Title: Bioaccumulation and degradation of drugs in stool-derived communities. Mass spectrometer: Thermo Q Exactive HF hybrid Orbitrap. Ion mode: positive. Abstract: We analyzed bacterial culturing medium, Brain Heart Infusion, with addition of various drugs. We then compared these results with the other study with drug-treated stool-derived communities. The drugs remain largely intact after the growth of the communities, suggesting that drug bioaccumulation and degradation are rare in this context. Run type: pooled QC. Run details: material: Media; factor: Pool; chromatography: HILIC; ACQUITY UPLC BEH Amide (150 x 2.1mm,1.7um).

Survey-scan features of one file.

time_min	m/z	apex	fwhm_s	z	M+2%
2.42	62.0606	3.9e6	2	-	-
2.42	292.1657	3.3e6	2	-	-
2.42	70.0657	2.7e6	2	-	-
2.42	614.3061	1.3e6	4	-	-
2.42	97.0764	1.2e6	2	-	-
2.43	635.3401	3.9e6	3	1	-
2.43	326.1478	3.4e6	2	-	-
2.43	300.1918	2.4e6	2	-	-
2.43	673.2962	2.3e6	3	-	-
2.43	181.0972	2.0e6	2	-	-
2.43	284.1970	1.4e6	2	-	-
2.43	64.0381	1.0e6	3	-	-
2.43	208.1810	3.9e6	2	-	-
2.43	600.2462	3.0e6	2	-	-
2.43	805.3908	2.3e6	2	-	-
2.43	518.2646	1.6e6	2	-	-
2.43	510.3290	1.3e6	2	-	-
2.43	145.0973	1.3e6	2	-	-
2.43	243.1090	1.1e6	4	-	-
2.43	876.4026	1.1e6	2	-	-
2.43	486.2930	1.1e6	2	-	-
2.43	345.2134	9.7e5	4	-	-
2.43	751.3659	8.0e5	2	-	-
2.43	212.1396	7.4e5	2	-	-
2.43	399.2606	5.9e5	2	-	-
2.43	159.0764	4.6e5	2	-	-
2.43	435.2244	4.3e5	3	-	-
2.44	134.0353	4.5e6	2	-	-
2.44	747.3384	3.0e6	2	1	-
2.44	151.0580	2.9e6	2	-	-
2.44	224.1395	2.3e6	2	-	-
2.44	146.0812	1.8e6	2	-	-
2.44	450.2447	1.4e6	3	-	-
2.44	100.0760	1.3e6	3	-	-
2.44	554.3330	1.3e6	2	-	-
2.44	61.0114	1.2e6	2	-	-
2.44	610.3572	1.1e6	2	-	-
2.44	151.0553	8.3e5	2	-	-
2.44	314.2077	6.8e5	3	-	-
2.44	149.5447	5.7e5	2	-	-
2.44	200.1646	5.2e5	4	-	-
2.44	133.0600	5.0e5	2	-	-
2.44	171.1130	4.8e5	2	-	-
2.44	314.2184	4.1e5	2	-	-
2.45	135.0277	3.3e6	2	-	-
2.45	276.1345	2.3e6	2	1	-
2.45	242.1135	2.3e6	3	-	-
2.45	553.3346	2.1e6	4	-	-
2.45	221.0922	1.8e6	3	-	-
2.45	417.2137	1.7e6	2	1	-
2.45	796.3641	1.6e6	2	-	-
2.45	254.1612	1.5e6	2	-	-
2.45	306.1473	1.3e6	2	-	-
2.45	157.1023	1.2e6	2	-	-
2.45	87.0267	1.1e6	2	-	-
2.45	814.4559	1.1e6	2	-	-
2.45	429.2709	1.1e6	3	-	-
2.45	357.1769	1.0e6	3	-	-
2.45	382.2450	8.7e5	2	-	-
2.45	241.1548	8.3e5	2	-	-
2.45	148.0428	7.0e5	3	-	-
2.45	473.2978	6.6e5	1	-	-
2.45	353.0291	6.1e5	2	-	-
2.45	736.4297	6.0e5	2	-	-
2.45	166.0533	5.4e5	3	-	-
2.45	172.1080	5.3e5	2	-	-
2.45	795.4245	5.1e5	2	-	-
2.45	444.2821	5.0e5	2	-	-
2.45	135.0356	4.7e5	2	-	-
2.45	456.2820	3.6e5	3	-	-
2.45	103.0545	3.4e5	4	-	-
2.45	275.1028	3.4e5	2	-	-
2.45	619.2909	4.1e6	3	1	-
2.45	195.1607	3.5e6	2	-	-
2.45	126.1028	1.2e6	2	-	-
2.45	231.1704	7.1e5	4	-	-
2.45	217.1184	7.0e5	3	-	-
2.45	112.1033	6.0e5	2	-	-
2.45	447.2269	5.9e5	3	-	-
2.45	300.2031	5.5e5	2	-	-
2.45	329.1282	4.6e5	2	-	-
2.45	370.1744	3.6e5	2	-	-
2.45	272.1970	3.4e5	2	-	-
2.46	267.1341	4.5e6	2	1	-
2.46	157.0973	1.5e6	2	-	-
2.46	326.7051	9.3e5	1	-	-
2.46	189.0871	4.2e5	2	-	-
2.46	710.4559	4.0e5	2	-	-
2.46	377.1918	3.9e5	2	-	-
2.46	84.2664	3.7e5	2	-	-
2.46	74.0606	3.7e5	5	-	-
2.46	229.0933	3.4e5	2	-	-
2.46	375.2129	3.4e5	2	-	-
2.47	72.4882	2.2e6	2	-	-
2.47	270.1562	1.5e6	3	-	-
2.47	274.1762	1.5e6	2	-	-
2.47	652.9045	1.2e6	2	-	-
2.47	72.4895	1.1e6	2	-	-
2.47	155.0816	1.1e6	2	-	-
2.47	163.0980	8.8e5	2	-	-
